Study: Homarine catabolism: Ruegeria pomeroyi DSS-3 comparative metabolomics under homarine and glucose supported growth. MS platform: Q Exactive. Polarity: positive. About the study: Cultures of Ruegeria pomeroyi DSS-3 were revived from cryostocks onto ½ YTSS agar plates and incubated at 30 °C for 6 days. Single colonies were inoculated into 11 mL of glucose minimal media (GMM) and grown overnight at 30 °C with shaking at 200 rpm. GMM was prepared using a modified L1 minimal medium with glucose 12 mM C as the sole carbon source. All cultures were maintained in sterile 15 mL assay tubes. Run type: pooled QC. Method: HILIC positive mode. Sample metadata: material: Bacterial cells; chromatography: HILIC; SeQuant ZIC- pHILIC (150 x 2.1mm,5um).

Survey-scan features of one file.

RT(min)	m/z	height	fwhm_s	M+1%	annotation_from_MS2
6.06	199.127	2.4e6	21	-
6.06	200.133	7.3e5	20	11
6.06	143.083	2.1e6	15	-
6.08	92.037	7.9e5	275	-
6.09	142.071	4.2e5	11	-
6.11	97.084	7.9e5	25	-
6.11	95.024	1.5e5	68	-
6.12	92.037	6.9e5	284	-
6.17	98.091	1.8e5	5	-
6.32	61.040	2.2e5	17	-
6.48	118.065	3.1e5	111	-
6.49	161.092	1.5e5	49	-
6.56	118.065	3.0e5	5	-
6.77	137.046	3.7e5	23	-
6.95	162.076	5.3e5	19	7
7.00	90.092	5.9e5	14	4
7.03	568.296	1.8e6	1	27
7.03	141.074	1.4e6	1	6
7.03	87.092	4.8e5	1	-
7.03	142.080	4.0e5	1	-
7.03	111.092	2.1e5	1	-
7.03	97.076	1.9e5	1	-
7.06	118.065	2.7e5	26	-
7.11	132.102	4.8e5	16	-
7.17	196.116	1.9e5	27	-
7.18	138.088	2.4e5	19	-
7.22	197.122	1.0e6	28	-
7.25	107.072	1.5e5	1	-
7.27	155.073	1.6e5	12	-
7.29	153.077	3.3e6	12	5
7.29	136.051	7.6e5	13	-
7.29	141.074	1.7e6	1	-
7.29	142.080	4.7e5	1	-
7.29	568.296	4.2e5	1	-
7.29	107.072	2.0e5	4	-
7.29	87.092	1.7e5	1	-
7.31	85.133	3.2e7	15	-
7.31	66.116	1.7e6	14	-
7.31	84.126	2.5e5	14	-
7.31	118.052	1.7e5	4	-
7.32	169.257	8.4e5	11	-
7.32	164.057	4.0e5	12	8
7.32	186.038	1.8e5	12	8
7.32	86.136	8.3e5	15	-
7.32	68.130	6.8e5	14	3
7.33	127.073	3.7e5	16	-
7.33	138.088	1.9e5	2	-
7.38	119.053	2.1e5	6	-
7.39	138.088	2.0e5	10	-
7.41	118.052	3.5e5	7	-
7.42	139.030	2.0e5	12	-
7.42	86.097	1.7e5	16	7
7.43	233.089	1.1e6	11	-
7.43	234.077	3.8e5	131	-
7.44	117.048	1.5e7	14	2
7.44	116.051	3.7e5	13	-
7.45	112.051	3.4e5	15	-
7.45	123.100	1.4e5	41	-
7.47	141.074	5.3e6	1	6
7.47	568.296	2.2e6	1	-
7.47	87.092	4.0e5	1	8
7.47	97.076	3.0e5	1	-
7.47	111.092	2.7e5	1	-
7.47	95.061	1.6e5	47	-
7.48	146.980	2.3e5	261	-
7.50	87.094	4.9e5	16	-
7.51	133.099	1.3e6	16	-
7.51	144.982	5.0e5	214	-
7.54	86.061	2.6e5	71	-
7.54	118.052	1.7e5	3	-
7.56	62.061	1.8e5	34	-
7.59	190.107	8.3e5	54	10	C8H16NO4+
7.60	171.113	1.2e6	177	-	C8H15N2O2+
7.60	182.014	1.5e6	14	-
7.62	60.045	2.5e5	36	-
7.62	183.015	1.9e5	13	-
7.63	118.065	3.7e5	25	-
7.65	141.113	2.1e5	86	-
7.65	181.011	4.6e7	15	-
7.65	180.008	8.1e5	14	-
7.65	60.064	2.2e5	40	-
7.71	118.065	3.6e5	5	-
7.71	139.050	2.1e5	12	-
7.73	141.113	1.9e5	5	-
7.76	182.153	2.1e5	16	-
7.79	123.103	3.1e5	14	-
7.79	124.100	3.4e7	15	-
7.79	118.086	6.8e6	26	6
7.79	118.123	1.3e6	23	8
7.79	123.097	8.7e5	15	-
7.82	118.065	3.3e5	4	-
7.85	137.046	4.5e5	16	-
7.88	141.074	3.1e5	1	-
7.88	85.133	2.1e5	1	-
7.88	87.092	2.1e5	1	-
8.01	141.074	7.1e5	1	6
8.01	87.092	6.3e5	1	-
8.01	85.133	5.5e5	1	-
8.01	101.071	3.3e5	1	-
8.01	141.113	2.5e5	67	-
8.01	142.080	2.3e5	1	5
8.11	139.143	4.2e5	16	-
8.27	86.061	2.5e5	57	-
8.29	134.081	3.2e5	20	-
8.30	104.071	3.7e6	44	-
8.31	105.074	1.7e5	36	-
8.44	141.074	2.7e5	1	-
8.49	118.065	2.9e5	10	-
8.54	141.074	5.4e5	1	6
8.54	87.092	4.4e5	1	-
8.54	101.071	2.8e5	1	-
8.54	181.011	2.8e5	1	-
8.54	124.100	2.8e5	1	-
8.54	85.133	2.3e5	1	-
8.54	142.080	1.5e5	1	9
8.56	112.051	2.6e5	14	5
8.59	194.117	8.0e5	17	12
8.60	118.065	3.1e5	6	-
8.63	112.051	1.9e5	1	-
8.63	72.081	1.7e5	33	-
8.70	177.036	6.4e5	12	-
8.70	193.010	1.6e5	12	-
8.70	118.065	3.4e5	6	-
8.71	61.040	1.8e5	48	-
8.72	138.055	3.6e5	13	-
8.72	194.084	2.5e5	87	-
8.73	152.057	4.2e5	12	-
8.74	338.341	2.7e5	93	-
8.74	138.027	1.9e5	12	6
8.74	154.057	3.7e5	12	-
8.74	80.132	3.1e5	20	-
8.74	154.051	1.6e5	11	10
8.76	155.054	1.9e7	13	4
8.76	126.136	8.7e5	21	-
8.77	156.051	2.1e5	13	-
8.78	186.060	1.5e5	13	6
8.80	295.129	2.2e5	18	-
8.80	261.144	8.3e5	20	12	gamma-Glutamylleucine, C11H20N2O5 [M+H]+
8.80	213.098	3.4e5	83	-
8.83	212.095	4.5e6	84	-
8.91	122.081	1.9e5	2	-
8.92	122.081	2.6e5	1	-
8.96	118.065	3.6e5	4	-
8.98	122.081	5.7e5	3	-
8.99	118.065	3.6e5	5	-
9.02	122.081	8.1e5	3	-
9.02	215.081	2.7e5	13	-
9.06	122.081	8.8e5	8	-
9.12	118.065	3.6e5	4	-
9.21	118.065	3.3e5	9	-
9.22	143.081	5.8e5	13	7
9.25	130.159	1.3e6	33	-
9.32	342.044	2.3e5	45	-
9.34	338.050	7.1e5	46	-
9.34	552.060	4.1e5	36	-
9.34	115.087	2.2e5	5	-
9.34	501.053	1.6e5	36	-
9.35	340.047	5.5e5	46	-
9.35	446.053	3.8e5	39	-
9.36	393.050	1.8e5	42	-
9.38	158.117	5.1e6	13	8
9.38	554.057	3.4e5	35	-
9.38	116.071	1.6e6	13	6	C5H10NO2+
9.38	77.110	2.2e5	7	-
9.39	70.066	1.9e5	11	-
9.40	711.069	3.1e6	43	14
9.40	499.056	2.1e5	37	-
9.40	716.061	3.2e5	37	-
9.41	285.047	1.6e5	46	-
9.42	121.102	1.7e5	11	-
9.42	123.115	2.8e6	12	5
9.42	122.108	6.5e5	13	-
9.42	77.110	2.3e5	6	-
9.42	710.070	2.0e5	37	-
9.43	118.065	3.5e5	7	-
9.43	194.117	4.3e5	16	-
9.45	714.064	4.6e5	38	-
9.46	553.058	4.6e5	35	-
9.47	550.063	1.8e5	33	-
9.47	497.059	1.7e5	35	-
9.49	118.065	3.7e5	4	-
9.49	551.061	2.8e5	37	-
9.50	713.066	3.8e6	43	-
9.50	717.060	1.7e6	43	-
9.50	709.072	1.6e6	43	-
9.50	115.087	7.0e5	16	6
9.50	177.043	4.5e5	42	-
9.50	179.040	4.2e5	42	-
9.50	719.057	7.2e5	43	8
9.50	60.064	3.1e5	61	-
9.50	555.055	2.2e5	32	-
9.50	114.091	2.1e5	1	-
9.51	161.092	2.1e7	15	7
9.51	130.050	7.1e5	16	-
9.51	144.065	6.6e6	15	6	C6H10NO3+
9.51	715.063	3.0e6	44	-
9.51	707.075	3.7e5	43	-
9.52	448.050	2.5e5	38	-
9.54	84.045	6.1e5	15	5
9.54	60.045	4.2e5	56	-
